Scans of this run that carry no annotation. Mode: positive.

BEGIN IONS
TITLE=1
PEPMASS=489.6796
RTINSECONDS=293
489.680 100
342.119 51
334.097 17
333.114 20
328.103 19
316.086 16
314.087 8
298.076 10
269.101 8
268.097 47
END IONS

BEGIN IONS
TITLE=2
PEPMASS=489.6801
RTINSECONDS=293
489.680 100
342.119 60
334.098 20
333.114 20
328.103 24
316.086 16
298.076 7
268.098 44
212.109 8
184.112 8
END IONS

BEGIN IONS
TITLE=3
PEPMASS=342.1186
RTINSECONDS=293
342.120 100
334.095 28
333.117 39
328.107 20
319.098 16
316.088 23
314.080 15
298.075 22
268.098 61
184.110 14
END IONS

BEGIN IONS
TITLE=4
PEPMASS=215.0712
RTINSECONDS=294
215.072 100
212.107 12
211.186 3
209.033 3
206.069 5
204.064 24
189.948 6
184.114 20
149.943 3
103.009 4
END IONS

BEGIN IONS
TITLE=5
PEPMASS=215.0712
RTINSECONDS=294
215.073 100
212.103 17
206.076 4
204.065 32
204.005 5
194.774 4
190.047 5
185.119 5
184.112 11
181.092 3
END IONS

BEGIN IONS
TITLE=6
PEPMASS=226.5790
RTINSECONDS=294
224.249 6
224.078 21
216.076 11
215.071 100
214.051 17
206.078 7
204.060 9
184.114 14
181.024 8
168.004 6
END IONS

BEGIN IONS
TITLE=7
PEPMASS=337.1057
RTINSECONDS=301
337.107 100
313.050 4
308.088 5
308.024 3
305.092 3
265.903 4
264.176 3
181.087 3
145.028 3
133.863 4
END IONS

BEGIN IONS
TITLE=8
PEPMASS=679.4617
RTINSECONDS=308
679.463 100
629.028 2
538.517 2
516.085 2
422.762 2
392.849 2
351.144 2
350.022 2
201.208 2
178.916 3
END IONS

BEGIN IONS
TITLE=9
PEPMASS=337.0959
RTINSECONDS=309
335.105 72
319.223 100
319.024 64
312.910 81
303.060 94
301.232 72
293.121 58
176.024 56
165.953 61
97.062 78
END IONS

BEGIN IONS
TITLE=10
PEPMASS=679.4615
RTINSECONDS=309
679.460 100
496.172 2
345.251 2
306.080 2
293.150 2
293.112 1
263.899 2
232.888 1
228.901 2
158.007 2
END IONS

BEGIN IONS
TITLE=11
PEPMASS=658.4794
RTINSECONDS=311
607.289 12
523.034 9
474.858 8
291.211 15
233.173 38
175.132 54
175.109 8
117.091 100
115.079 11
99.079 12
END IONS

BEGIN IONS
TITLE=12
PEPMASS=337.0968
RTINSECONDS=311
326.669 87
313.911 81
267.928 94
234.987 75
202.041 100
200.862 75
188.917 69
178.944 69
151.041 94
105.013 87
END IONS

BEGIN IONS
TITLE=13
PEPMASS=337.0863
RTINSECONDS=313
313.200 70
313.079 73
311.089 79
301.078 76
288.975 70
270.045 79
264.136 67
252.903 70
240.923 100
189.007 88
END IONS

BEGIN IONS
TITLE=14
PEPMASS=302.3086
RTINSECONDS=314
302.309 100
265.001 7
242.225 6
221.968 12
214.110 9
206.019 7
161.002 6
116.057 7
88.078 8
85.963 6
END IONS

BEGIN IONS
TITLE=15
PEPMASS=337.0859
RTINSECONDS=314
335.222 100
335.175 51
318.192 37
317.673 39
310.858 41
265.074 45
248.893 41
213.027 39
187.003 54
174.877 37
END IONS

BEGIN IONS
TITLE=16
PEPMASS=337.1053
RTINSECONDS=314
337.107 100
331.213 2
331.010 2
314.023 2
305.927 2
300.179 2
292.945 2
258.941 2
161.072 2
93.976 2
END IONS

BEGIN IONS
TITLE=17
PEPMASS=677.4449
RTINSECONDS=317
677.442 100
675.558 15
630.976 10
588.013 10
582.840 9
538.515 14
518.932 9
335.069 8
281.231 9
175.132 9
END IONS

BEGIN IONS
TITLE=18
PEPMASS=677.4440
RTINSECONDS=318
677.438 100
549.985 11
539.527 10
532.355 9
407.093 12
247.023 7
246.902 7
184.100 12
184.076 8
175.098 8
END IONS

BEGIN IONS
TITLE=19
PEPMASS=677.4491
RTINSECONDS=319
677.454 100
610.021 9
582.030 10
556.916 14
538.526 23
184.076 9
159.039 10
144.098 10
125.036 9
117.094 11
END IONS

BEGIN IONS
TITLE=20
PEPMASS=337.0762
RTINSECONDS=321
321.243 75
305.936 100
291.916 83
284.925 61
267.940 81
179.186 61
158.121 72
151.145 61
137.059 58
123.043 67
END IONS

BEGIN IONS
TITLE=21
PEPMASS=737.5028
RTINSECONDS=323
737.498 100
687.890 11
678.084 9
661.515 9
473.989 12
370.078 9
361.858 9
193.012 9
154.021 10
125.032 8
END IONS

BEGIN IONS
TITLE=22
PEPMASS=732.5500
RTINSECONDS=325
732.555 100
729.098 28
716.506 35
393.301 34
392.874 40
370.937 26
234.179 70
187.012 34
184.072 27
175.137 40
END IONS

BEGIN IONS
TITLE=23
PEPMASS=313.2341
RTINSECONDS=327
313.232 100
293.173 10
277.178 12
276.099 9
269.095 11
268.097 21
251.989 12
171.003 8
150.051 8
149.061 41
END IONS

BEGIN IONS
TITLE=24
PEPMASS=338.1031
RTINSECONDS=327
338.106 100
336.121 66
323.235 17
294.989 16
279.013 16
278.895 25
211.090 17
190.850 17
175.075 23
84.081 18
END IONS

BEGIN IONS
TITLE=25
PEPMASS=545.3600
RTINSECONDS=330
539.980 84
534.494 74
527.567 84
523.045 95
487.046 76
471.062 100
469.984 79
337.103 100
306.855 74
140.067 71
END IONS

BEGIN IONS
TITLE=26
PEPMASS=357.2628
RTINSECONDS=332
357.262 100
335.219 6
328.197 7
317.818 8
317.097 7
309.122 7
303.035 7
239.089 7
236.966 7
74.998 8
END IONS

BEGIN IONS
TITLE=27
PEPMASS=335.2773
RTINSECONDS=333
335.280 100
333.153 53
328.924 59
311.236 55
308.091 59
240.899 71
195.123 59
152.041 63
142.945 71
89.065 59
END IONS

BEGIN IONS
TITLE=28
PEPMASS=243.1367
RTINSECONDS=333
243.137 100
237.183 7
229.764 5
218.004 7
182.911 6
178.979 6
160.084 9
144.995 5
END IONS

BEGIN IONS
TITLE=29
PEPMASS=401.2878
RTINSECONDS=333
401.288 100
399.304 12
399.037 5
393.717 6
343.254 7
332.039 6
236.001 7
206.965 5
194.984 5
191.922 5
END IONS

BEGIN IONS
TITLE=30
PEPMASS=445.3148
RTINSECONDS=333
445.315 100
443.353 8
420.424 7
404.133 9
310.979 8
303.145 6
301.030 9
271.064 7
206.041 7
97.995 8
END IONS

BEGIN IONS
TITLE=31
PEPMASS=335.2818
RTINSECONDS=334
331.159 94
324.801 86
322.969 71
223.087 86
213.014 80
195.121 100
177.118 69
136.932 69
133.088 63
97.990 74
END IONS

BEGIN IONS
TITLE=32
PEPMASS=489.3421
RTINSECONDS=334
489.342 100
460.215 10
459.987 12
455.997 15
442.187 18
439.012 11
436.999 11
323.141 14
282.937 11
256.954 9
END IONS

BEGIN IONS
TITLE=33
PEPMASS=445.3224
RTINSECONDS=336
445.317 100
405.018 7
393.165 7
375.440 7
259.999 7
235.124 7
208.897 9
203.087 7
175.805 9
89.059 6
END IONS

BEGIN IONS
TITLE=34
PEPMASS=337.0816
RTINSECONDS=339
314.209 52
303.910 83
272.873 60
254.088 64
231.082 60
219.043 100
212.995 50
184.082 50
169.026 48
123.042 76
END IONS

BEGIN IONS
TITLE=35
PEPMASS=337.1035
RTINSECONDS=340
337.106 100
303.021 5
265.126 5
236.864 5
234.105 5
183.802 6
166.969 6
151.097 5
133.091 5
99.989 5
END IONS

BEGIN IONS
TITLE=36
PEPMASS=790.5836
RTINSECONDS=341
790.592 100
725.977 36
685.920 39
598.804 34
434.042 33
353.216 36
326.323 30
318.091 41
232.923 30
175.131 58
END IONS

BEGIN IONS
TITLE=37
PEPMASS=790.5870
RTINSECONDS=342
790.592 100
693.475 20
641.033 19
631.507 25
451.124 17
328.979 18
291.225 19
184.073 27
143.070 16
117.088 28
END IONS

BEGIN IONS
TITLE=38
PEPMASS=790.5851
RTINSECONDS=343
790.576 100
783.045 62
667.333 59
392.098 51
291.153 59
213.113 56
175.130 61
117.093 61
98.027 52
86.099 59
END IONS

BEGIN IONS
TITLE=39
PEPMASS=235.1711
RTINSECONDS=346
235.173 100
233.076 8
231.966 7
230.029 10
191.090 9
179.112 28
165.092 8
159.035 8
137.060 7
98.987 9
END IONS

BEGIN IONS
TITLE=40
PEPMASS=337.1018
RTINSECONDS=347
337.107 100
313.086 3
303.016 4
247.125 4
219.082 3
201.111 4
200.061 4
169.159 4
154.938 4
150.904 4
END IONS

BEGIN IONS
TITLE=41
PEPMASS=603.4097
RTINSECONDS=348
603.410 100
562.203 10
561.361 9
526.506 8
516.664 9
474.811 11
452.861 8
427.027 12
303.063 12
261.967 10
END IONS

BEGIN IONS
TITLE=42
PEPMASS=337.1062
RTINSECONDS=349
337.108 100
335.223 3
307.166 3
292.902 3
284.984 3
247.084 3
236.941 4
163.064 3
153.019 4
151.148 3
END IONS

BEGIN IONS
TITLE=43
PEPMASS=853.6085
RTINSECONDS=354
805.407 69
803.034 80
723.022 74
668.029 69
579.742 66
421.155 77
408.942 94
301.040 83
280.215 100
177.023 77
END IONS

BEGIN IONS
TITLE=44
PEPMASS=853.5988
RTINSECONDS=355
853.590 100
850.263 9
846.045 9
819.537 8
751.017 8
551.790 8
470.765 8
445.855 9
315.139 8
233.084 10
END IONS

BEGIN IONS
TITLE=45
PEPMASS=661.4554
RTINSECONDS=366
661.452 100
650.509 7
616.532 7
604.044 8
523.532 12
522.497 11
479.878 8
305.252 9
286.966 9
259.089 9
END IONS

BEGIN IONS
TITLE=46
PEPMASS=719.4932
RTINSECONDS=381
719.497 100
660.033 8
651.108 8
453.192 12
443.278 8
393.213 9
342.942 9
312.269 10
185.930 11
183.121 8
END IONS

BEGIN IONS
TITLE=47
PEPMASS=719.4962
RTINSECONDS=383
719.495 100
669.887 14
610.961 9
599.743 11
592.719 11
581.188 8
576.333 9
331.220 8
179.013 11
118.995 8
END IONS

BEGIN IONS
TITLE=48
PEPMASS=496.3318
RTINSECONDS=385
496.339 100
493.395 12
453.038 12
435.320 11
357.200 9
313.277 10
294.885 8
283.260 9
216.998 13
173.022 9
END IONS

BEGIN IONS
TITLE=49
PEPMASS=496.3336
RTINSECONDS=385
496.334 100
474.786 7
314.282 12
313.272 8
191.033 8
186.131 9
175.135 6
174.955 8
173.026 9
81.032 12
END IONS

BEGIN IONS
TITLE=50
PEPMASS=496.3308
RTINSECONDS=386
496.334 100
443.410 5
417.199 5
400.157 6
357.028 6
353.308 6
313.278 9
233.178 5
186.121 5
117.077 6
END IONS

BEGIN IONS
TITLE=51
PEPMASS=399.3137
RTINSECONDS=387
399.310 100
397.316 8
353.170 8
297.250 8
287.175 7
261.935 7
244.022 7
240.028 7
175.037 7
156.932 7
END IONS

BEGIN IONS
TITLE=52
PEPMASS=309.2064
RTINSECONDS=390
309.204 100
307.253 11
291.149 5
270.283 6
269.998 5
269.122 5
244.052 5
171.092 5
171.012 5
111.042 4
END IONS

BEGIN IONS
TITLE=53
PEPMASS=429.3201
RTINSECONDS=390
429.322 100
389.181 12
332.061 10
329.206 8
325.988 6
320.981 8
304.176 8
299.096 7
272.096 6
259.895 9
END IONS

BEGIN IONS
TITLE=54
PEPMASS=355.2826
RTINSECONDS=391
355.283 100
352.890 5
331.310 10
302.910 6
221.772 5
204.173 6
197.079 5
176.969 5
137.125 6
93.036 5
END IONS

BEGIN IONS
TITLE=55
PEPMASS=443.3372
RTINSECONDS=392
443.335 100
441.228 11
434.297 5
371.764 5
335.022 5
306.010 5
287.190 4
243.938 5
242.100 5
169.099 7
END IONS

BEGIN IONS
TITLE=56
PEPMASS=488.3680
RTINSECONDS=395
488.367 100
485.660 10
446.992 9
444.437 13
380.016 17
312.119 11
292.340 16
243.935 9
239.962 11
239.036 9
END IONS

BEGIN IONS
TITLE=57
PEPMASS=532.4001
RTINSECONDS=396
530.270 76
520.732 71
506.219 65
442.056 85
394.846 100
369.139 65
330.873 68
316.827 65
299.006 65
131.070 65
END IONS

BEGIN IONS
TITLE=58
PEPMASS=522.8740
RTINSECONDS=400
519.846 40
401.008 43
382.071 49
341.307 100
339.296 48
337.032 44
316.984 52
245.174 65
129.058 40
117.091 54
END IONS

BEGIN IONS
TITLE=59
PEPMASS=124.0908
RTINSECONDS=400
124.087 100
124.039 12
123.094 23
123.046 4
END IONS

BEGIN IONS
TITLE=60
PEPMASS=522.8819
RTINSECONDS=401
506.585 54
506.264 41
352.338 59
341.306 100
337.195 44
271.267 46
215.150 44
186.123 51
177.118 62
80.947 41
END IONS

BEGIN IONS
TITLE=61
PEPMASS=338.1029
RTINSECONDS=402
336.195 44
336.128 100
334.011 44
308.096 49
306.674 68
262.091 56
241.044 46
221.081 61
140.076 78
END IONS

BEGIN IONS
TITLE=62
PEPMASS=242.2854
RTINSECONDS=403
242.287 100
219.022 4
124.036 6
99.119 6
98.963 5
END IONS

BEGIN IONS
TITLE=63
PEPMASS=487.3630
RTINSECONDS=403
487.360 100
468.215 5
453.024 3
424.820 4
421.210 3
355.012 4
300.261 5
231.211 4
216.923 3
136.924 3
END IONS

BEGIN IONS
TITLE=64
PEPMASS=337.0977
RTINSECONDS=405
279.048 69
274.949 84
259.213 66
231.055 66
203.053 75
202.878 78
141.167 100
134.089 53
126.015 75
98.065 59
END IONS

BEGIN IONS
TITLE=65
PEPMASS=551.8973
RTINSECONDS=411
471.363 52
431.257 57
369.343 64
368.241 64
331.206 70
300.934 52
273.187 57
119.087 64
117.088 100
116.071 50
END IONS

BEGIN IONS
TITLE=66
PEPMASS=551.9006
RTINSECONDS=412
543.390 45
453.364 45
291.169 52
275.043 53
249.103 43
233.177 47
186.125 47
175.140 60
117.094 100
88.039 47
END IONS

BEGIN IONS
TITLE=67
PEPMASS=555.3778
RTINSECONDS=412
555.382 100
552.635 18
525.910 20
441.284 18
394.889 20
371.233 21
296.996 18
215.141 18
145.007 18
80.951 17
END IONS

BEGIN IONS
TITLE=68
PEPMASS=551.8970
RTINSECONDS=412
525.932 64
516.924 74
514.855 78
497.525 82
382.332 80
293.057 66
227.038 62
224.067 64
215.146 100
81.029 90
END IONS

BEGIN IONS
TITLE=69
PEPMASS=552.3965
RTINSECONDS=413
550.638 98
548.907 61
509.030 50
484.031 63
369.219 54
242.003 46
229.078 54
186.125 100
175.133 48
117.099 76
END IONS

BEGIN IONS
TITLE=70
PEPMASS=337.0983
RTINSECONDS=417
316.901 76
308.816 82
301.822 100
251.125 76
240.228 55
184.069 55
172.094 79
163.151 55
163.076 94
112.994 70
END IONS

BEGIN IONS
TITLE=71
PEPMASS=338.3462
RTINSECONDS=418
336.186 76
321.315 67
296.288 64
278.902 79
237.114 64
185.040 61
177.166 100
128.107 97
81.070 76
END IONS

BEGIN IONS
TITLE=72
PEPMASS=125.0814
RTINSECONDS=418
115.966 45
102.970 37
97.033 31
89.016 49
84.961 100
84.042 35
80.060 38
END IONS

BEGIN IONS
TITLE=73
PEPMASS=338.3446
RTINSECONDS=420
338.343 100
336.122 30
321.313 19
237.230 15
231.084 16
219.210 15
184.076 30
181.017 15
86.093 16
83.085 15
END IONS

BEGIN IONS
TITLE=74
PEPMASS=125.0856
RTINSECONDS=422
125.087 100
116.976 11
84.960 34
84.051 17
83.061 20
END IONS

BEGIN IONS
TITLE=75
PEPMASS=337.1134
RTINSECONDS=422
321.329 52
276.848 52
163.149 59
155.112 46
154.961 50
128.112 52
127.110 76
95.084 46
81.069 57
80.947 100
END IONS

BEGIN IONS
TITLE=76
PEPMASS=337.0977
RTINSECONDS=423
335.222 65
315.229 29
290.054 36
259.014 45
242.094 78
240.920 31
193.074 35
172.077 65
159.107 51
133.093 100
END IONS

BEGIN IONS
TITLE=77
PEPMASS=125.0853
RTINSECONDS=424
125.082 100
101.950 20
83.056 25
END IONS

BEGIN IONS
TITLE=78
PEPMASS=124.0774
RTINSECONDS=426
83.061 60
81.071 100
END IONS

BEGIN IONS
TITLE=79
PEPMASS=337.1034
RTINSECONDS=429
337.108 100
335.102 2
331.214 3
277.136 5
275.087 3
252.961 2
208.952 3
178.974 4
125.095 4
END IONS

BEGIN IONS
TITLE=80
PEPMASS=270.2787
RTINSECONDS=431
270.282 100
247.900 8
239.121 8
233.076 8
230.142 8
214.227 14
211.048 6
190.101 7
116.102 7
82.944 7
END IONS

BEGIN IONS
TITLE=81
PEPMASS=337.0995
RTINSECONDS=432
320.028 60
308.900 63
269.963 60
267.171 54
248.878 71
237.025 100
214.877 63
205.098 69
184.073 71
80.950 66
END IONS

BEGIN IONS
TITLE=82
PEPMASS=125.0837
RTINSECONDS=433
116.973 76
112.033 65
83.061 100
END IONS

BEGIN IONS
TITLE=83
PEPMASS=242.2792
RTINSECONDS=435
201.117 59
126.028 54
99.114 57
85.103 100
80.948 92
END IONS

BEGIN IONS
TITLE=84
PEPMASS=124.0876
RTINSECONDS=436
124.087 100
123.091 23
END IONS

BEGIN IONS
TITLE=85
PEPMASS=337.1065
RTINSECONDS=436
337.108 100
290.873 3
287.005 4
251.110 2
247.113 4
238.875 3
214.124 3
170.075 3
155.116 4
END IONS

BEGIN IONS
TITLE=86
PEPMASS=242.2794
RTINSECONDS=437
223.100 41
202.898 67
177.985 35
174.084 44
159.048 33
135.079 46
99.115 44
85.102 100
END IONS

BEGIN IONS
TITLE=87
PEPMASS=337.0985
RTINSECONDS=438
299.000 46
294.969 59
287.928 59
250.896 54
199.047 51
184.074 100
133.936 81
109.103 51
END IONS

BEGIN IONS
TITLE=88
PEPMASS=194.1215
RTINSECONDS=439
194.119 100
148.113 7
144.984 8
135.044 13
END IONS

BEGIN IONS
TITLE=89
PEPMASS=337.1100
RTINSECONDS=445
337.108 100
327.886 3
303.122 3
254.843 3
239.134 4
214.874 4
184.070 5
162.903 4
128.080 5
109.101 3
END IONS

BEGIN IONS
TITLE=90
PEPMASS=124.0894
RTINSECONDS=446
124.088 100
115.968 2
END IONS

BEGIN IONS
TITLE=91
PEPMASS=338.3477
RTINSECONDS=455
336.327 63
335.257 63
322.315 67
264.202 67
217.962 70
214.099 70
111.109 100
111.082 93
END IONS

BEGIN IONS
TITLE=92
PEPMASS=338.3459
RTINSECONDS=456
321.316 97
296.983 79
294.240 93
283.094 100
280.319 72
245.209 69
139.108 72
137.136 86
81.070 72
80.951 69
END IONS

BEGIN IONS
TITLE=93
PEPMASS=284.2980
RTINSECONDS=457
284.297 100
256.848 8
247.238 7
149.135 11
148.952 7
125.100 5
115.076 9
99.082 5
97.100 5
80.943 5
END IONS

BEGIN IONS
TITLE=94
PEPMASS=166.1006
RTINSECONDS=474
166.098 100
150.065 6
148.087 7
143.995 9
124.086 49
108.045 10
84.960 5
84.043 6
83.061 16
80.949 5
END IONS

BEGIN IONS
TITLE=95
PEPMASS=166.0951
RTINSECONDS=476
150.063 11
139.098 12
126.073 12
125.088 9
124.087 100
80.947 9
80.926 9
END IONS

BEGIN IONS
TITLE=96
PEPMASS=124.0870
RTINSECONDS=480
124.087 100
116.971 1
END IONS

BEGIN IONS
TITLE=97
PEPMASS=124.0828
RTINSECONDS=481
124.086 100
116.970 1
115.964 1
112.951 1
107.058 1
83.059 3
END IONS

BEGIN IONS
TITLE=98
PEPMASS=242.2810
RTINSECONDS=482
242.284 100
228.894 6
184.891 18
184.088 7
173.984 7
145.993 8
136.988 7
130.972 10
116.970 9
86.103 8
END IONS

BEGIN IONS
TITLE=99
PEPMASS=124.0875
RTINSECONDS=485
124.087 100
84.044 1
83.059 1
END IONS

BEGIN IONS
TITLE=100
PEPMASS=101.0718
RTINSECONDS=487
101.072 100
83.084 5
END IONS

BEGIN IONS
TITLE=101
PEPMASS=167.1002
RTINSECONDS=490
167.102 46
150.069 29
149.082 18
127.060 21
125.110 26
125.085 21
124.089 100
107.060 20
85.039 18
81.043 18
END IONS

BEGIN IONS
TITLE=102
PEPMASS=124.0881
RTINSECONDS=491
124.087 100
115.959 1
107.062 1
83.056 2
END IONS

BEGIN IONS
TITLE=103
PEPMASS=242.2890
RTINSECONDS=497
184.892 100
85.103 60
END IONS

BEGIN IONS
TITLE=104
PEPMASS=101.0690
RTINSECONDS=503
101.070 100
98.008 14
83.086 5
END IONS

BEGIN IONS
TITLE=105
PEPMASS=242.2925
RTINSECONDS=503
216.115 63
212.117 33
184.883 100
178.961 31
173.042 37
172.118 92
163.148 43
131.063 35
END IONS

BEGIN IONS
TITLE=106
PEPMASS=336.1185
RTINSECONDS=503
336.121 94
328.915 69
321.225 69
254.043 92
226.223 72
198.927 100
197.056 72
139.115 69
111.079 83
82.943 78
END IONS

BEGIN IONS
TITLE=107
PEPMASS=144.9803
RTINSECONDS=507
144.981 20
131.962 11
123.960 3
121.967 100
121.859 2
104.046 9
104.028 3
85.039 7
END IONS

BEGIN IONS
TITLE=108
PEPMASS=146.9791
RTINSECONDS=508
146.978 45
125.899 6
123.964 100
122.970 4
121.965 5
106.093 10
104.046 6
83.050 4
END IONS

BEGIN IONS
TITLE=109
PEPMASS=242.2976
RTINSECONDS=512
238.883 62
210.882 62
139.071 50
116.967 65
116.950 79
106.950 53
85.101 100
END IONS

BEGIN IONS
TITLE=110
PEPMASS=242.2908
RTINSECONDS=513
225.103 37
223.889 35
223.175 47
202.123 35
186.101 40
184.883 38
141.166 42
107.965 40
97.073 47
85.102 100
END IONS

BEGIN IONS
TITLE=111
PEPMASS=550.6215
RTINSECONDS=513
547.427 35
385.197 41
381.197 56
298.348 100
285.821 31
280.891 34
212.048 42
208.952 31
185.050 34
184.889 77
END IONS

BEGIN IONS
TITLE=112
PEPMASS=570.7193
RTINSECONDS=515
570.723 100
568.569 49
456.856 18
430.820 15
400.734 15
312.329 19
244.158 18
184.897 16
117.091 15
81.030 13
END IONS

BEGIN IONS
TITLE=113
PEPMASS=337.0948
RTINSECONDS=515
335.222 63
335.185 67
304.865 51
296.329 49
254.192 51
169.036 100
153.132 53
137.053 53
100.065 65
80.943 57
END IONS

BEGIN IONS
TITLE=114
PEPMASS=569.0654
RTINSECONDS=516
563.391 55
331.211 37
300.287 100
285.307 36
284.812 82
283.287 39
226.952 37
215.158 37
184.885 37
117.092 75
END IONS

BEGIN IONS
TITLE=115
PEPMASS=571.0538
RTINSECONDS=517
571.054 100
568.571 6
482.678 4
302.215 4
300.292 7
245.169 4
175.131 4
157.097 4
117.091 11
81.032 4
END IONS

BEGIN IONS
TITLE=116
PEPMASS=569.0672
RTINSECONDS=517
566.584 56
565.573 48
539.874 61
452.126 44
371.252 70
306.217 67
267.181 66
226.939 44
117.090 100
81.029 55
END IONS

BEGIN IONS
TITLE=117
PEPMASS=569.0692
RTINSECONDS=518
566.580 69
302.209 92
282.271 63
271.155 68
252.266 57
247.830 65
186.125 82
175.127 77
117.091 92
81.031 100
END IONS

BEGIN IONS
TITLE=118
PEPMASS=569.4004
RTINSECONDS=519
566.566 43
563.370 67
300.296 97
284.787 50
273.186 76
261.120 42
244.172 93
215.143 78
186.120 100
81.031 50
END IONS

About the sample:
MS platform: impact
Study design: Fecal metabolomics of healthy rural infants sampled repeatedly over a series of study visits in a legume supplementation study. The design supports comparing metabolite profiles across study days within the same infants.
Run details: method: C18 reverse phase, ESI positive, Maxis Impact HD; run type: standard
Study: Malawi Legume Study
Tags: Stool, metabolomics
